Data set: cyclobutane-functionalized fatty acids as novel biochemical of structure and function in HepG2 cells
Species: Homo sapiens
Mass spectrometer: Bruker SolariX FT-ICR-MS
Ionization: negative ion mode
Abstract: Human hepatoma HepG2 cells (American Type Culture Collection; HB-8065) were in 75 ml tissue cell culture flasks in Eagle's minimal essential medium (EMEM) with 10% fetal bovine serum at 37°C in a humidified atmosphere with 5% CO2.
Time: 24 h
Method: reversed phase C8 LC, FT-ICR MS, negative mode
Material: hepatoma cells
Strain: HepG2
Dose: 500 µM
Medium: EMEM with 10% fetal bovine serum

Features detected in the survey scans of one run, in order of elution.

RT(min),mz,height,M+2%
20.91,870.560,8.1e4,-
20.94,919.528,1.7e5,-
20.97,776.581,1.4e5,-
21.00,806.591,9.3e4,-
21.06,830.547,1.3e5,-
21.12,857.652,9.8e4,-
21.15,819.536,1.1e5,-
21.16,872.539,1.0e5,-
21.24,875.560,9.4e4,-
21.25,828.554,7.7e4,-
21.27,1042.805,1.0e5,-
21.27,567.526,9.9e4,-
21.28,824.522,1.6e5,-
21.31,284.266,1.2e5,-
21.36,874.556,1.6e5,-
21.36,268.537,1.0e5,-
21.39,309.277,8.6e4,-
21.42,872.578,1.6e5,-
21.42,857.651,1.3e5,-
21.42,780.548,6.9e4,-
21.43,806.540,1.0e5,-
21.43,268.874,6.9e4,-
21.54,806.591,1.2e5,-
21.54,804.524,1.2e5,-
21.54,825.525,1.0e5,-
21.54,776.526,1.0e5,-
21.55,798.507,1.4e5,-
21.55,830.547,1.3e5,-
21.57,776.581,1.5e5,-
21.57,804.585,1.1e5,-
21.57,856.586,9.9e4,-
21.57,276.875,8.2e4,-
21.58,805.578,1.5e5,-
21.58,695.495,7.1e4,-
21.61,805.538,1.4e5,-
21.62,873.581,1.2e5,-
21.62,830.590,1.1e5,-
21.64,780.547,8.3e4,-
21.65,719.517,1.8e5,-
21.67,803.544,1.0e5,-
